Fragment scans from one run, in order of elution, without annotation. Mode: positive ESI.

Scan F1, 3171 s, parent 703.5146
mz 149.0234 intens 13, mz 157.1223 intens 9, mz 175.1329 intens 21, mz 184.0734 intens 100, mz 233.1746 intens 10, mz 255.2319 intens 7, mz 309.2785 intens 11, mz 312.3258 intens 12,
mz 561.4873 intens 13, mz 701.6005 intens 9

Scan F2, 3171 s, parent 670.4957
mz 149.0233 intens 64, mz 157.1224 intens 43, mz 159.1379 intens 13, mz 175.1329 intens 100, mz 227.2005 intens 80, mz 233.1746 intens 42, mz 299.2942 intens 97, mz 300.2972 intens 24,
mz 327.3256 intens 49, mz 328.3289 intens 15

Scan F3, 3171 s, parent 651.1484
mz 149.0233 intens 19, mz 157.1223 intens 34, mz 175.1329 intens 86, mz 176.1360 intens 10, mz 227.2004 intens 11, mz 233.1746 intens 36, mz 299.2942 intens 100, mz 327.3257 intens 14,
mz 333.2892 intens 9, mz 351.2991 intens 11

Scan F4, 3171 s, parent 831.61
mz 175.1330 intens 100, mz 184.0732 intens 70, mz 223.0633 intens 25, mz 225.0429 intens 36, mz 233.1746 intens 48, mz 285.0093 intens 76, mz 299.0615 intens 81, mz 313.2725 intens 27,
mz 355.0695 intens 100, mz 359.0282 intens 90

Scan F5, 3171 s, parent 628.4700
mz 149.0233 intens 100, mz 157.1223 intens 31, mz 167.0342 intens 15, mz 175.1329 intens 59, mz 177.0548 intens 9, mz 227.2005 intens 86, mz 228.2046 intens 16, mz 233.1747 intens 27,
mz 285.0094 intens 11, mz 497.2714 intens 10

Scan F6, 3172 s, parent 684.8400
mz 144.1021 intens 4, mz 149.0233 intens 3, mz 236.1490 intens 34, mz 237.1525 intens 3, mz 442.3523 intens 43, mz 443.3560 intens 13, mz 444.3629 intens 3, mz 460.3629 intens 100,
mz 461.3660 intens 31, mz 462.3692 intens 5

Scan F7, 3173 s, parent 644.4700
mz 135.1169 intens 48, mz 157.1225 intens 36, mz 173.1324 intens 65, mz 175.1330 intens 100, mz 233.1748 intens 44, mz 259.2418 intens 47, mz 278.2841 intens 34, mz 357.2430 intens 38,
mz 385.2367 intens 49, mz 644.4739 intens 28

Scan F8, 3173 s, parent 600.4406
mz 175.1330 intens 100, mz 176.1362 intens 11, mz 233.1746 intens 48, mz 291.2160 intens 11, mz 375.1715 intens 20, mz 399.1983 intens 12, mz 413.2671 intens 12, mz 471.3018 intens 49,
mz 472.3054 intens 17, mz 527.3661 intens 25

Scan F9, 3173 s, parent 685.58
mz 144.1019 intens 6, mz 149.0233 intens 3, mz 236.1492 intens 40, mz 237.1526 intens 5, mz 442.3526 intens 45, mz 443.3565 intens 15, mz 460.3631 intens 100, mz 461.3665 intens 37,
mz 462.3690 intens 7, mz 685.5800 intens 35

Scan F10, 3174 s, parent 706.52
mz 162.1125 intens 37, mz 175.1327 intens 17, mz 184.0734 intens 100, mz 278.2841 intens 98, mz 279.2877 intens 13, mz 336.3257 intens 14, mz 602.5513 intens 26, mz 645.6286 intens 15,
mz 689.6192 intens 40, mz 690.6223 intens 15

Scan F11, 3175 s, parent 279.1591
mz 57.0707 intens 15, mz 81.0008 intens 3, mz 90.9483 intens 3, mz 109.0319 intens 3, mz 118.9429 intens 21, mz 136.9532 intens 15, mz 149.0233 intens 100, mz 150.0267 intens 10,
mz 160.9895 intens 19, mz 179.0001 intens 40

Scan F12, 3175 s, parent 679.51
mz 173.1325 intens 74, mz 177.1638 intens 99, mz 189.1637 intens 41, mz 259.2419 intens 100, mz 260.2456 intens 24, mz 278.2841 intens 25, mz 357.2422 intens 65, mz 358.2454 intens 20,
mz 361.2733 intens 24, mz 537.4871 intens 39

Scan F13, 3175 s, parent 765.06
mz 175.1330 intens 4, mz 184.0734 intens 12, mz 227.2004 intens 84, mz 228.2038 intens 15, mz 255.2317 intens 24, mz 256.2346 intens 4, mz 283.2628 intens 100, mz 284.2662 intens 22,
mz 401.2110 intens 4, mz 577.5216 intens 3

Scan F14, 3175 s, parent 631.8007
mz 133.0862 intens 8, mz 149.0234 intens 50, mz 157.1224 intens 42, mz 175.1330 intens 100, mz 176.1362 intens 11, mz 184.0732 intens 9, mz 227.2003 intens 14, mz 228.2041 intens 8,
mz 233.1747 intens 44, mz 413.2669 intens 12

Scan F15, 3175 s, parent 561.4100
mz 157.1223 intens 38, mz 171.0990 intens 43, mz 173.0786 intens 31, mz 175.1329 intens 83, mz 227.2005 intens 90, mz 233.1746 intens 34, mz 255.2317 intens 100, mz 256.2347 intens 18,
mz 301.1405 intens 19, mz 413.2657 intens 90

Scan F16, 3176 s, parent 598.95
mz 149.0234 intens 44, mz 157.1224 intens 47, mz 175.1330 intens 100, mz 176.1364 intens 10, mz 227.2008 intens 10, mz 233.1748 intens 38, mz 255.2317 intens 11, mz 375.1715 intens 20,
mz 471.3019 intens 48, mz 527.3652 intens 16

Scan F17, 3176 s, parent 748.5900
mz 175.1330 intens 3, mz 184.0733 intens 100, mz 185.0769 intens 7, mz 227.2004 intens 24, mz 228.2038 intens 4, mz 255.2316 intens 4, mz 283.2628 intens 25, mz 284.2663 intens 5

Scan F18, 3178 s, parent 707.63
mz 162.1124 intens 39, mz 175.1330 intens 28, mz 184.0734 intens 50, mz 278.2839 intens 100, mz 279.2875 intens 20, mz 336.3254 intens 15, mz 602.5503 intens 23, mz 689.6179 intens 32,
mz 690.6208 intens 16, mz 707.6281 intens 17

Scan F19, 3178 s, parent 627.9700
mz 149.0233 intens 96, mz 157.1222 intens 35, mz 167.0338 intens 12, mz 175.1329 intens 72, mz 227.2003 intens 100, mz 228.2035 intens 13, mz 233.1744 intens 29, mz 285.0092 intens 11,
mz 351.3003 intens 11, mz 496.2708 intens 32

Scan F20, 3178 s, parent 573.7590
mz 133.0860 intens 11, mz 149.0233 intens 27, mz 157.1224 intens 42, mz 175.1329 intens 100, mz 176.1365 intens 10, mz 182.1904 intens 17, mz 233.1745 intens 36, mz 413.2668 intens 22,
mz 455.2806 intens 10, mz 478.3294 intens 10

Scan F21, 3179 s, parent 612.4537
mz 149.0233 intens 25, mz 157.1223 intens 40, mz 175.1328 intens 100, mz 227.2005 intens 55, mz 233.1744 intens 38, mz 239.0952 intens 14, mz 285.0095 intens 36, mz 299.0613 intens 20,
mz 355.0693 intens 34, mz 356.0704 intens 20

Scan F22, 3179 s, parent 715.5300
mz 149.0233 intens 27, mz 175.1328 intens 41, mz 227.2004 intens 24, mz 236.1489 intens 46, mz 456.3676 intens 29, mz 457.3708 intens 40, mz 474.3786 intens 70, mz 475.3816 intens 100,
mz 476.3849 intens 27, mz 713.6121 intens 96

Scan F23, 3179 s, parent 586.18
mz 149.0233 intens 22, mz 157.1222 intens 35, mz 175.1328 intens 77, mz 227.2003 intens 100, mz 228.2035 intens 15, mz 233.1743 intens 26, mz 471.3023 intens 19, mz 472.3045 intens 24,
mz 473.3156 intens 10, mz 478.3277 intens 9

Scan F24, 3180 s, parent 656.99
mz 157.1224 intens 43, mz 175.1330 intens 100, mz 227.2006 intens 56, mz 233.1748 intens 45, mz 257.2475 intens 18, mz 278.2843 intens 22, mz 290.2835 intens 29, mz 292.2989 intens 15,
mz 299.2944 intens 49, mz 300.2975 intens 33

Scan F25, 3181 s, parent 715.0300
mz 149.0234 intens 11, mz 175.1329 intens 21, mz 233.1745 intens 11, mz 236.1490 intens 50, mz 456.3681 intens 44, mz 457.3704 intens 18, mz 474.3788 intens 100, mz 475.3818 intens 47,
mz 476.3857 intens 12, mz 712.6081 intens 53

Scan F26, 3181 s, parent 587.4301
mz 149.0234 intens 14, mz 157.1223 intens 51, mz 175.1329 intens 100, mz 227.2007 intens 35, mz 228.2043 intens 25, mz 233.1748 intens 32, mz 413.2666 intens 22, mz 459.3018 intens 11,
mz 473.3134 intens 11, mz 478.3293 intens 24

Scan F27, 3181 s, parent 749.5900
mz 184.0734 intens 100, mz 185.0769 intens 8, mz 227.2005 intens 10, mz 228.2036 intens 2, mz 283.2628 intens 11, mz 284.2661 intens 3

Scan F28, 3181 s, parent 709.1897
mz 162.1125 intens 41, mz 175.1329 intens 34, mz 227.2004 intens 15, mz 233.1745 intens 16, mz 278.2840 intens 100, mz 279.2874 intens 27, mz 336.3259 intens 17, mz 602.5505 intens 15,
mz 689.6190 intens 25, mz 690.6221 intens 18

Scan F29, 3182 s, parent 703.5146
mz 149.0234 intens 7, mz 175.1330 intens 18, mz 184.0734 intens 100, mz 227.2004 intens 12, mz 233.1746 intens 8, mz 255.2317 intens 100, mz 256.2351 intens 18, mz 283.2626 intens 11,
mz 290.2839 intens 10, mz 561.4879 intens 12

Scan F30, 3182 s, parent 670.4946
mz 149.0233 intens 51, mz 157.1224 intens 40, mz 175.1329 intens 97, mz 227.2005 intens 69, mz 233.1745 intens 41, mz 299.2941 intens 100, mz 300.2978 intens 22, mz 327.3253 intens 56,
mz 359.0275 intens 14, mz 432.3682 intens 18

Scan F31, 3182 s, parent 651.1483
mz 149.0236 intens 8, mz 157.1223 intens 19, mz 159.1381 intens 5, mz 171.1380 intens 5, mz 175.1329 intens 43, mz 227.2005 intens 6, mz 233.1746 intens 19, mz 279.2682 intens 6,
mz 299.2942 intens 100, mz 327.3254 intens 17

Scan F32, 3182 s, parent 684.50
mz 144.1019 intens 4, mz 175.1327 intens 4, mz 236.1491 intens 32, mz 237.1529 intens 3, mz 442.3524 intens 41, mz 443.3557 intens 12, mz 444.3646 intens 4, mz 460.3629 intens 100,
mz 461.3660 intens 30, mz 462.3690 intens 4

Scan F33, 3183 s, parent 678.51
mz 173.1325 intens 73, mz 177.1638 intens 99, mz 189.1637 intens 40, mz 259.2418 intens 100, mz 260.2451 intens 22, mz 278.2837 intens 16, mz 357.2421 intens 67, mz 358.2457 intens 18,
mz 361.2734 intens 24, mz 537.4872 intens 24

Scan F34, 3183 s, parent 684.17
mz 144.1019 intens 5, mz 149.0233 intens 3, mz 175.1329 intens 5, mz 236.1491 intens 33, mz 237.1525 intens 3, mz 442.3524 intens 41, mz 443.3557 intens 11, mz 444.3662 intens 3,
mz 460.3629 intens 100, mz 461.3662 intens 30

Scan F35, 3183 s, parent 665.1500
mz 149.0234 intens 20, mz 157.1225 intens 41, mz 175.1329 intens 100, mz 227.2004 intens 26, mz 233.1744 intens 39, mz 357.2426 intens 19, mz 358.2456 intens 22, mz 359.0283 intens 25,
mz 439.2035 intens 17, mz 495.2658 intens 45

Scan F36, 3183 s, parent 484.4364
mz 57.0707 intens 23, mz 59.0500 intens 100, mz 67.0550 intens 17, mz 71.0863 intens 22, mz 81.0705 intens 33, mz 87.0447 intens 21, mz 95.0861 intens 31, mz 109.1016 intens 18,
mz 121.1014 intens 24, mz 133.1013 intens 18

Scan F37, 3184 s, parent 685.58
mz 144.1019 intens 5, mz 149.0233 intens 6, mz 236.1490 intens 38, mz 237.1525 intens 5, mz 442.3523 intens 40, mz 443.3557 intens 13, mz 460.3630 intens 100, mz 461.3665 intens 35,
mz 462.3685 intens 7, mz 685.5795 intens 33

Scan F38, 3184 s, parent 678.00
mz 173.1325 intens 73, mz 175.1331 intens 24, mz 177.1638 intens 95, mz 189.1637 intens 38, mz 259.2419 intens 100, mz 260.2449 intens 19, mz 278.2839 intens 24, mz 357.2420 intens 73,
mz 361.2732 intens 27, mz 537.4865 intens 38

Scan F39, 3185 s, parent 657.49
mz 157.1223 intens 46, mz 175.1329 intens 100, mz 227.2004 intens 44, mz 233.1745 intens 45, mz 257.2472 intens 18, mz 278.2835 intens 14, mz 290.2843 intens 12, mz 299.2936 intens 23,
mz 300.2986 intens 13, mz 446.3828 intens 16

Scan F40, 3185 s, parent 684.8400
mz 144.1019 intens 5, mz 149.0234 intens 6, mz 175.1331 intens 4, mz 236.1490 intens 36, mz 237.1526 intens 4, mz 442.3524 intens 42, mz 443.3557 intens 13, mz 460.3629 intens 100,
mz 461.3661 intens 33, mz 462.3686 intens 5

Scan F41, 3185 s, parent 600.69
mz 175.1329 intens 100, mz 233.1745 intens 46, mz 375.1708 intens 23, mz 399.1981 intens 14, mz 443.4254 intens 12, mz 461.4357 intens 14, mz 471.3018 intens 90, mz 472.3055 intens 28,
mz 527.3644 intens 49, mz 528.3678 intens 22

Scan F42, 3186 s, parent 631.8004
mz 133.0856 intens 10, mz 149.0233 intens 53, mz 157.1222 intens 38, mz 159.1379 intens 8, mz 175.1329 intens 100, mz 176.1365 intens 10, mz 184.0734 intens 8, mz 227.1996 intens 10,
mz 233.1747 intens 41, mz 283.2633 intens 21

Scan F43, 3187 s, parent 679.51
mz 173.1325 intens 76, mz 177.1638 intens 97, mz 189.1636 intens 38, mz 259.2418 intens 100, mz 260.2454 intens 27, mz 357.2420 intens 72, mz 358.2459 intens 21, mz 361.2731 intens 24,
mz 495.2653 intens 13, mz 537.4872 intens 21

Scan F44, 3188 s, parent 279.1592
mz 57.0707 intens 15, mz 81.0009 intens 3, mz 90.9482 intens 4, mz 118.9428 intens 29, mz 136.9532 intens 21, mz 149.0233 intens 100, mz 150.0266 intens 10, mz 160.9894 intens 25,
mz 179.0000 intens 53, mz 180.0028 intens 3

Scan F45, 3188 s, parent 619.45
mz 149.0234 intens 21, mz 157.1223 intens 48, mz 159.1380 intens 9, mz 175.1329 intens 100, mz 176.1365 intens 12, mz 184.0733 intens 12, mz 227.2005 intens 12, mz 233.1745 intens 35,
mz 283.2635 intens 20, mz 478.3281 intens 10

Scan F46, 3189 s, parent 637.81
mz 149.0234 intens 40, mz 157.1223 intens 41, mz 175.1329 intens 100, mz 184.0731 intens 12, mz 227.2005 intens 18, mz 233.1747 intens 46, mz 257.2475 intens 25, mz 285.2785 intens 23,
mz 299.2943 intens 29, mz 312.3258 intens 12

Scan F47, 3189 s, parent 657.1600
mz 157.1223 intens 40, mz 159.1381 intens 12, mz 175.1329 intens 100, mz 227.2004 intens 51, mz 233.1747 intens 40, mz 278.2846 intens 12, mz 290.2835 intens 16, mz 299.2936 intens 22,
mz 300.2976 intens 15, mz 446.3832 intens 21

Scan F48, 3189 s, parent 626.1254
mz 149.0232 intens 61, mz 157.1223 intens 35, mz 175.1329 intens 76, mz 227.2001 intens 74, mz 233.1742 intens 31, mz 439.2020 intens 32, mz 440.2055 intens 13, mz 495.2654 intens 100,
mz 496.2694 intens 42, mz 551.3272 intens 15

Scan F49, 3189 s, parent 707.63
mz 162.1124 intens 39, mz 175.1328 intens 26, mz 184.0733 intens 38, mz 227.2005 intens 17, mz 278.2839 intens 100, mz 279.2871 intens 22, mz 602.5511 intens 23, mz 689.6176 intens 31,
mz 690.6214 intens 20, mz 707.6278 intens 17

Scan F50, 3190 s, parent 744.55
mz 184.0733 intens 100, mz 185.0767 intens 4, mz 227.2004 intens 24, mz 309.2784 intens 25

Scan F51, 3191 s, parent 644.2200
mz 135.1169 intens 66, mz 157.1223 intens 51, mz 173.1324 intens 99, mz 175.1329 intens 100, mz 233.1746 intens 44, mz 259.2418 intens 70, mz 264.2681 intens 55, mz 357.2423 intens 63,
mz 385.2368 intens 76, mz 502.4979 intens 77

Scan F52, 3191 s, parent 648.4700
mz 184.0735 intens 26, mz 227.2001 intens 32, mz 233.1745 intens 100, mz 251.1852 intens 17, mz 264.2678 intens 24, mz 278.2837 intens 16, mz 291.2156 intens 20, mz 367.2684 intens 16,
mz 503.4996 intens 31, mz 550.5570 intens 32

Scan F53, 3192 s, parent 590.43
mz 175.1329 intens 100, mz 227.2002 intens 12, mz 233.1745 intens 46, mz 413.2658 intens 23, mz 478.3284 intens 41, mz 479.3318 intens 12, mz 554.5275 intens 13, mz 572.5369 intens 18,
mz 574.5555 intens 13, mz 588.5500 intens 60

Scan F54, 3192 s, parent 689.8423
mz 149.0233 intens 41, mz 157.1222 intens 39, mz 175.1328 intens 100, mz 184.0733 intens 96, mz 227.2003 intens 30, mz 233.1744 intens 45, mz 278.2838 intens 63, mz 290.2838 intens 70,
mz 549.4874 intens 41, mz 551.5028 intens 59

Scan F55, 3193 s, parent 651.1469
mz 149.0232 intens 21, mz 157.1223 intens 40, mz 159.1378 intens 10, mz 175.1328 intens 100, mz 176.1365 intens 10, mz 227.2006 intens 11, mz 233.1746 intens 45, mz 291.2161 intens 9,
mz 299.2941 intens 49, mz 377.3155 intens 10

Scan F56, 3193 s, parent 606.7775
mz 149.0234 intens 7, mz 157.1223 intens 17, mz 175.1328 intens 41, mz 233.1749 intens 15, mz 383.1395 intens 18, mz 439.1472 intens 13, mz 439.2024 intens 57, mz 440.2062 intens 19,
mz 495.2655 intens 100, mz 496.2686 intens 38

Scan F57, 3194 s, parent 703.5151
mz 149.0234 intens 8, mz 175.1329 intens 16, mz 184.0734 intens 59, mz 227.2005 intens 92, mz 228.2037 intens 16, mz 255.2317 intens 74, mz 256.2349 intens 15, mz 283.2629 intens 100,
mz 284.2663 intens 21, mz 312.3256 intens 9

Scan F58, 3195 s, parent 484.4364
mz 57.0707 intens 44, mz 59.0500 intens 100, mz 67.0550 intens 41, mz 71.0863 intens 43, mz 81.0705 intens 80, mz 95.0861 intens 71, mz 97.1017 intens 34, mz 109.1015 intens 41,
mz 121.1014 intens 51, mz 133.1013 intens 45

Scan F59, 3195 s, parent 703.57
mz 175.1331 intens 13, mz 184.0734 intens 47, mz 227.2005 intens 90, mz 228.2039 intens 14, mz 255.2317 intens 67, mz 256.2352 intens 13, mz 283.2630 intens 100, mz 284.2663 intens 20,
mz 312.3259 intens 7, mz 561.4880 intens 6

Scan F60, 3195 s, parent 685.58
mz 144.1020 intens 5, mz 149.0233 intens 13, mz 175.1329 intens 11, mz 236.1491 intens 39, mz 442.3525 intens 43, mz 443.3557 intens 15, mz 460.3629 intens 100, mz 461.3662 intens 37,
mz 462.3678 intens 7, mz 685.5801 intens 32

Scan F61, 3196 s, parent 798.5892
mz 57.0708 intens 10, mz 59.0500 intens 5, mz 71.0863 intens 15, mz 149.0234 intens 100, mz 150.0268 intens 8, mz 167.0340 intens 11

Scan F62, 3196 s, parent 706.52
mz 162.1124 intens 35, mz 175.1331 intens 23, mz 184.0734 intens 85, mz 227.2005 intens 44, mz 255.2321 intens 22, mz 278.2840 intens 100, mz 283.2627 intens 26, mz 284.2661 intens 20,
mz 602.5519 intens 25, mz 689.6187 intens 40

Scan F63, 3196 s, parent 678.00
mz 173.1325 intens 74, mz 175.1330 intens 22, mz 177.1638 intens 92, mz 189.1638 intens 40, mz 259.2419 intens 100, mz 260.2451 intens 22, mz 357.2422 intens 82, mz 358.2452 intens 17,
mz 361.2734 intens 27, mz 537.4880 intens 34

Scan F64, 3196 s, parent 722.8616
mz 175.1330 intens 3, mz 184.0733 intens 100, mz 185.0768 intens 11, mz 227.2004 intens 13, mz 228.2041 intens 3, mz 255.2316 intens 8, mz 283.2628 intens 13, mz 284.2662 intens 5,
mz 413.2656 intens 3, mz 707.6289 intens 5

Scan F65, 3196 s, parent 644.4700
mz 135.1169 intens 71, mz 157.1222 intens 44, mz 173.1324 intens 89, mz 175.1330 intens 94, mz 259.2418 intens 72, mz 264.2680 intens 69, mz 357.2417 intens 55, mz 385.2369 intens 86,
mz 502.4970 intens 100, mz 644.4755 intens 47

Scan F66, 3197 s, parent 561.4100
mz 117.0913 intens 100, mz 149.0233 intens 31, mz 157.1223 intens 34, mz 171.0992 intens 14, mz 175.1329 intens 59, mz 227.2006 intens 65, mz 233.1750 intens 23, mz 255.2317 intens 70,
mz 305.2947 intens 32, mz 413.2659 intens 60

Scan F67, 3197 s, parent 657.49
mz 157.1224 intens 40, mz 175.1330 intens 100, mz 227.2004 intens 40, mz 233.1745 intens 38, mz 285.2787 intens 33, mz 299.2943 intens 46, mz 300.2983 intens 12, mz 313.3092 intens 14,
mz 327.3254 intens 22, mz 446.3838 intens 17

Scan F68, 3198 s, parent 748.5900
mz 184.0734 intens 100, mz 185.0768 intens 7, mz 227.2004 intens 12, mz 228.2042 intens 2, mz 309.2784 intens 11, mz 310.2820 intens 4

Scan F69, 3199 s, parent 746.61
mz 184.0733 intens 100, mz 185.0768 intens 3, mz 227.2004 intens 13, mz 228.2039 intens 2, mz 309.2784 intens 14, mz 310.2814 intens 3

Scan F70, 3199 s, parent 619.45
mz 149.0234 intens 17, mz 157.1222 intens 41, mz 159.1380 intens 11, mz 175.1329 intens 100, mz 184.0733 intens 14, mz 227.2000 intens 18, mz 233.1744 intens 35, mz 283.2631 intens 24,
mz 447.2924 intens 11, mz 478.3274 intens 11

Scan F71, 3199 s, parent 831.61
mz 175.1330 intens 100, mz 184.0734 intens 67, mz 225.0428 intens 31, mz 233.1746 intens 49, mz 285.0094 intens 63, mz 299.0614 intens 68, mz 355.0695 intens 76, mz 359.0280 intens 65,
mz 413.2666 intens 30, mz 414.2692 intens 25

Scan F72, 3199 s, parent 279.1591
mz 57.0707 intens 15, mz 81.0008 intens 3, mz 90.9482 intens 3, mz 109.0319 intens 3, mz 118.9428 intens 23, mz 136.9532 intens 15, mz 149.0233 intens 100, mz 150.0266 intens 9,
mz 160.9894 intens 20, mz 179.0000 intens 40

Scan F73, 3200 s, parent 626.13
mz 149.0233 intens 35, mz 157.1221 intens 16, mz 175.1329 intens 35, mz 227.2003 intens 26, mz 233.1747 intens 13, mz 285.2785 intens 100, mz 286.2821 intens 24, mz 439.2029 intens 17,
mz 495.2659 intens 47, mz 496.2690 intens 25

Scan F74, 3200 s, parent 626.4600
mz 149.0234 intens 45, mz 157.1222 intens 16, mz 175.1328 intens 39, mz 227.2004 intens 40, mz 233.1748 intens 13, mz 285.2785 intens 100, mz 286.2819 intens 25, mz 439.2029 intens 15,
mz 495.2657 intens 49, mz 496.2688 intens 21

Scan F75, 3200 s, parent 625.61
mz 149.0233 intens 29, mz 157.1224 intens 14, mz 175.1329 intens 32, mz 257.2473 intens 12, mz 285.2785 intens 100, mz 286.2817 intens 22, mz 313.3083 intens 12, mz 439.2029 intens 16,
mz 495.2655 intens 52, mz 496.2690 intens 25

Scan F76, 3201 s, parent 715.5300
mz 149.0233 intens 54, mz 157.1223 intens 46, mz 175.1329 intens 100, mz 184.0732 intens 36, mz 227.2003 intens 55, mz 233.1745 intens 47, mz 236.1490 intens 37, mz 474.3788 intens 59,
mz 475.3818 intens 80, mz 713.6130 intens 86

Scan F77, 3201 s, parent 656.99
mz 157.1223 intens 44, mz 175.1329 intens 100, mz 227.2003 intens 39, mz 233.1746 intens 46, mz 285.2784 intens 64, mz 286.2821 intens 16, mz 299.2942 intens 81, mz 300.2974 intens 26,
mz 313.3093 intens 31, mz 327.3251 intens 33

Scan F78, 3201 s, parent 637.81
mz 149.0233 intens 20, mz 157.1223 intens 22, mz 175.1329 intens 48, mz 227.2005 intens 9, mz 233.1746 intens 22, mz 257.2473 intens 14, mz 285.2785 intens 100, mz 299.2941 intens 92,
mz 313.3089 intens 13, mz 327.3252 intens 14

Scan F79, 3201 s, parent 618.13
mz 149.0233 intens 16, mz 157.1223 intens 48, mz 175.1329 intens 100, mz 184.0735 intens 13, mz 227.1998 intens 17, mz 233.1744 intens 41, mz 283.2627 intens 20, mz 291.2159 intens 10,
mz 461.4352 intens 17, mz 478.3294 intens 12

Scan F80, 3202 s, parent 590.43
mz 175.1329 intens 100, mz 233.1746 intens 39, mz 328.1810 intens 11, mz 413.2672 intens 21, mz 478.3278 intens 47, mz 479.3301 intens 12, mz 554.5314 intens 14, mz 572.5403 intens 27,
mz 573.5399 intens 14, mz 574.5558 intens 12

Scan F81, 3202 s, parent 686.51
mz 149.0233 intens 51, mz 157.1221 intens 13, mz 175.1328 intens 33, mz 236.1490 intens 40, mz 290.2839 intens 22, mz 442.3522 intens 40, mz 443.3560 intens 14, mz 460.3628 intens 100,
mz 461.3658 intens 36, mz 684.5747 intens 51

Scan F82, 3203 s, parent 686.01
mz 149.0233 intens 59, mz 157.1224 intens 18, mz 175.1328 intens 41, mz 233.1747 intens 16, mz 236.1490 intens 47, mz 290.2838 intens 21, mz 442.3523 intens 46, mz 443.3566 intens 18,
mz 460.3629 intens 100, mz 461.3659 intens 34

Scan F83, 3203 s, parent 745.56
mz 184.0732 intens 100, mz 185.0767 intens 5, mz 227.2003 intens 17, mz 228.2039 intens 2, mz 309.2784 intens 18, mz 310.2817 intens 3

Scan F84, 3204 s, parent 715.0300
mz 149.0234 intens 27, mz 157.1223 intens 25, mz 175.1329 intens 56, mz 227.2003 intens 27, mz 233.1745 intens 27, mz 236.1490 intens 45, mz 456.3680 intens 43, mz 474.3784 intens 100,
mz 475.3820 intens 49, mz 712.6078 intens 59

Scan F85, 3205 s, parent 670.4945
mz 149.0234 intens 56, mz 157.1223 intens 39, mz 175.1329 intens 100, mz 227.2005 intens 64, mz 233.1746 intens 46, mz 290.2840 intens 19, mz 299.2940 intens 43, mz 327.3253 intens 24,
mz 359.0286 intens 14, mz 432.3683 intens 34

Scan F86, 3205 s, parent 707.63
mz 162.1124 intens 41, mz 175.1328 intens 29, mz 184.0733 intens 51, mz 227.2004 intens 21, mz 278.2839 intens 100, mz 279.2874 intens 19, mz 336.3254 intens 15, mz 602.5500 intens 20,
mz 689.6183 intens 33, mz 690.6220 intens 18

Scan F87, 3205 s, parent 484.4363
mz 57.0708 intens 56, mz 59.0500 intens 100, mz 67.0550 intens 58, mz 71.0863 intens 52, mz 81.0705 intens 100, mz 95.0861 intens 88, mz 109.1016 intens 49, mz 119.0858 intens 47,
mz 121.1014 intens 75, mz 133.1014 intens 63

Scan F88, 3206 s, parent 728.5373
mz 162.1125 intens 6, mz 175.1329 intens 12, mz 184.0733 intens 59, mz 227.2004 intens 100, mz 228.2038 intens 12, mz 309.2784 intens 96, mz 310.2819 intens 18, mz 414.2689 intens 6,
mz 522.5244 intens 16, mz 708.6330 intens 10

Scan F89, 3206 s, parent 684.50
mz 149.0235 intens 33, mz 157.1221 intens 15, mz 175.1329 intens 39, mz 233.1745 intens 17, mz 236.1490 intens 33, mz 290.2838 intens 24, mz 442.3523 intens 40, mz 443.3549 intens 13,
mz 460.3628 intens 100, mz 461.3659 intens 32

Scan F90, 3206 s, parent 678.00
mz 173.1325 intens 76, mz 175.1329 intens 24, mz 177.1638 intens 85, mz 189.1638 intens 31, mz 259.2419 intens 100, mz 260.2453 intens 20, mz 357.2421 intens 79, mz 361.2730 intens 25,
mz 537.4879 intens 48, mz 538.4917 intens 19

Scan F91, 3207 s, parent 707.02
mz 162.1125 intens 41, mz 175.1330 intens 25, mz 184.0734 intens 73, mz 227.2005 intens 30, mz 278.2840 intens 100, mz 279.2873 intens 19, mz 290.2837 intens 18, mz 602.5507 intens 27,
mz 689.6188 intens 38, mz 690.6216 intens 20

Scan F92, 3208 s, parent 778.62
mz 167.0339 intens 38, mz 184.0733 intens 100, mz 285.0094 intens 32, mz 287.0070 intens 26, mz 299.0612 intens 23, mz 355.0697 intens 28, mz 356.0701 intens 20, mz 357.0676 intens 32,
mz 359.0276 intens 23, mz 361.0258 intens 25

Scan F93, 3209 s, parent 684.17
mz 149.0234 intens 45, mz 157.1223 intens 24, mz 175.1329 intens 62, mz 233.1746 intens 26, mz 236.1490 intens 34, mz 290.2837 intens 29, mz 359.0281 intens 17, mz 442.3525 intens 42,
mz 460.3626 intens 100, mz 461.3661 intens 28

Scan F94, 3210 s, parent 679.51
mz 173.1325 intens 94, mz 175.1329 intens 26, mz 177.1637 intens 80, mz 189.1638 intens 35, mz 259.2419 intens 100, mz 260.2450 intens 26, mz 354.3727 intens 25, mz 357.2421 intens 80,
mz 361.2732 intens 27, mz 537.4879 intens 48

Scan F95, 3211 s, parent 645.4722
mz 135.1169 intens 37, mz 157.1223 intens 37, mz 173.1321 intens 43, mz 175.1329 intens 88, mz 233.1745 intens 29, mz 259.2415 intens 25, mz 264.2681 intens 78, mz 280.2632 intens 43,
mz 502.4976 intens 100, mz 503.4996 intens 46

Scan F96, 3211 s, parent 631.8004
mz 133.0858 intens 10, mz 149.0233 intens 64, mz 157.1223 intens 43, mz 159.1384 intens 9, mz 175.1328 intens 100, mz 176.1363 intens 10, mz 184.0733 intens 11, mz 227.2005 intens 9,
mz 233.1745 intens 39, mz 283.2629 intens 29

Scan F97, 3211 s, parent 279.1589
mz 57.0707 intens 15, mz 71.0863 intens 3, mz 90.9482 intens 3, mz 109.0319 intens 2, mz 118.9429 intens 22, mz 136.9533 intens 14, mz 149.0233 intens 100, mz 150.0266 intens 9,
mz 160.9895 intens 19, mz 179.0001 intens 39

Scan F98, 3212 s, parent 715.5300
mz 149.0233 intens 52, mz 157.1223 intens 44, mz 175.1328 intens 100, mz 184.0731 intens 39, mz 227.2005 intens 50, mz 233.1745 intens 54, mz 236.1485 intens 27, mz 474.3784 intens 42,
mz 475.3815 intens 54, mz 713.6120 intens 50

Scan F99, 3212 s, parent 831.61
mz 175.1329 intens 100, mz 184.0732 intens 70, mz 233.1745 intens 47, mz 285.0089 intens 30, mz 299.0610 intens 45, mz 307.2623 intens 25, mz 355.0692 intens 34, mz 359.0282 intens 29,
mz 413.2667 intens 29, mz 682.4017 intens 26

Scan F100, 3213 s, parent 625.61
mz 149.0234 intens 31, mz 157.1223 intens 13, mz 175.1329 intens 27, mz 257.2472 intens 11, mz 285.2785 intens 100, mz 286.2817 intens 20, mz 313.3089 intens 12, mz 439.2029 intens 19,
mz 495.2657 intens 63, mz 496.2693 intens 25

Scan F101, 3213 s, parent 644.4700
mz 135.1169 intens 42, mz 173.1323 intens 64, mz 175.1329 intens 97, mz 233.1747 intens 40, mz 259.2420 intens 39, mz 264.2684 intens 60, mz 285.2784 intens 100, mz 313.3093 intens 45,
mz 385.2376 intens 38, mz 502.4980 intens 86

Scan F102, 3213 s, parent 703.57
mz 175.1330 intens 18, mz 184.0733 intens 25, mz 227.2005 intens 89, mz 228.2038 intens 13, mz 233.1747 intens 9, mz 255.2316 intens 35, mz 283.2628 intens 100, mz 284.2662 intens 19,
mz 290.2839 intens 29, mz 312.3257 intens 9

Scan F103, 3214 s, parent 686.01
mz 233.1745 intens 47, mz 236.1488 intens 21, mz 290.2838 intens 100, mz 291.2856 intens 18, mz 359.0283 intens 25, mz 442.3524 intens 30, mz 460.3618 intens 71, mz 461.3658 intens 24,
mz 683.4604 intens 22, mz 684.4649 intens 26

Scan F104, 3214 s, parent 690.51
mz 149.0234 intens 25, mz 157.1223 intens 25, mz 175.1330 intens 62, mz 184.0734 intens 60, mz 227.2005 intens 18, mz 233.1746 intens 26, mz 278.2841 intens 42, mz 290.2840 intens 47,
mz 549.4875 intens 41, mz 551.5033 intens 100

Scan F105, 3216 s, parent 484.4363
mz 57.0707 intens 46, mz 59.0500 intens 100, mz 67.0550 intens 46, mz 71.0863 intens 46, mz 81.0705 intens 89, mz 95.0861 intens 74, mz 109.1016 intens 50, mz 121.1015 intens 67,
mz 133.1013 intens 53, mz 161.1325 intens 41

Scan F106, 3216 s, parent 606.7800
mz 149.0236 intens 11, mz 157.1223 intens 25, mz 175.1329 intens 58, mz 233.1748 intens 20, mz 383.1398 intens 17, mz 439.1474 intens 17, mz 439.2027 intens 58, mz 440.2061 intens 17,
mz 495.2656 intens 100, mz 496.2691 intens 35

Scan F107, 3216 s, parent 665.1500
mz 149.0235 intens 19, mz 157.1222 intens 44, mz 173.1322 intens 39, mz 175.1329 intens 100, mz 227.2004 intens 25, mz 233.1742 intens 41, mz 354.3728 intens 73, mz 357.2421 intens 23,
mz 359.0282 intens 20, mz 495.2656 intens 31

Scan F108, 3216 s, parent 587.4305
mz 157.1223 intens 40, mz 175.1330 intens 84, mz 227.2003 intens 28, mz 233.1748 intens 23, mz 413.2677 intens 19, mz 417.2550 intens 32, mz 473.3176 intens 100, mz 474.3202 intens 44,
mz 478.3299 intens 15, mz 529.3798 intens 19

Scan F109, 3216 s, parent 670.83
mz 149.0233 intens 59, mz 157.1222 intens 39, mz 175.1329 intens 100, mz 227.2004 intens 81, mz 233.1745 intens 46, mz 278.2839 intens 15, mz 290.2837 intens 31, mz 299.2940 intens 36,
mz 327.3256 intens 17, mz 432.3675 intens 32

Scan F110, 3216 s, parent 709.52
mz 162.1125 intens 42, mz 175.1329 intens 38, mz 184.0734 intens 20, mz 227.2005 intens 19, mz 233.1747 intens 17, mz 278.2840 intens 100, mz 279.2875 intens 25, mz 290.2838 intens 21,
mz 689.6190 intens 25, mz 690.6219 intens 20

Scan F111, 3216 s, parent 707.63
mz 162.1124 intens 43, mz 175.1329 intens 31, mz 184.0733 intens 59, mz 227.2004 intens 21, mz 278.2839 intens 100, mz 279.2875 intens 19, mz 290.2838 intens 28, mz 602.5506 intens 24,
mz 689.6185 intens 36, mz 690.6213 intens 19

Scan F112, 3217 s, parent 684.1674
mz 149.0233 intens 80, mz 157.1222 intens 34, mz 175.1329 intens 100, mz 233.1746 intens 48, mz 236.1488 intens 35, mz 290.2838 intens 84, mz 359.0285 intens 26, mz 442.3534 intens 36,
mz 460.3626 intens 86, mz 461.3649 intens 29

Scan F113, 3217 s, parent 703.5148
mz 149.0235 intens 7, mz 175.1329 intens 17, mz 184.0733 intens 29, mz 227.2004 intens 89, mz 228.2039 intens 14, mz 255.2317 intens 20, mz 283.2628 intens 100, mz 284.2662 intens 21,
mz 290.2839 intens 36, mz 291.2871 intens 8

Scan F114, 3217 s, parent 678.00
mz 173.1325 intens 73, mz 175.1330 intens 22, mz 177.1637 intens 67, mz 189.1638 intens 30, mz 259.2418 intens 100, mz 357.2419 intens 83, mz 358.2455 intens 23, mz 361.2730 intens 22,
mz 537.4880 intens 61, mz 538.4913 intens 23

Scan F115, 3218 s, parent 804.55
mz 171.0051 intens 3, mz 175.1330 intens 7, mz 184.0733 intens 15, mz 189.0160 intens 5, mz 233.1748 intens 3, mz 301.1408 intens 29, mz 302.1439 intens 6, mz 413.2659 intens 100,
mz 414.2691 intens 32, mz 415.2716 intens 5

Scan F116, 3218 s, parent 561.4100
mz 157.1226 intens 30, mz 171.0993 intens 28, mz 173.0789 intens 22, mz 175.1329 intens 77, mz 195.1228 intens 41, mz 233.1747 intens 28, mz 305.2946 intens 36, mz 413.2658 intens 100,
mz 516.3463 intens 22, mz 518.4004 intens 24

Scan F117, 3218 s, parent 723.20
mz 162.1125 intens 9, mz 175.1330 intens 13, mz 184.0734 intens 100, mz 185.0770 intens 11, mz 227.2005 intens 39, mz 228.2040 intens 12, mz 283.2629 intens 40, mz 284.2664 intens 14,
mz 413.2660 intens 15, mz 707.6304 intens 17

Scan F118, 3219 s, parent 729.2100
mz 157.1224 intens 6, mz 175.1330 intens 17, mz 184.0734 intens 100, mz 227.2005 intens 91, mz 228.2039 intens 13, mz 233.1745 intens 8, mz 309.2785 intens 86, mz 310.2818 intens 18,
mz 522.5248 intens 12, mz 708.6320 intens 6

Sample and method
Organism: Theonella swinhoei
Instrument: Q Exactive
Sample: strain: yellow chemotype; material: whole sponge
Project: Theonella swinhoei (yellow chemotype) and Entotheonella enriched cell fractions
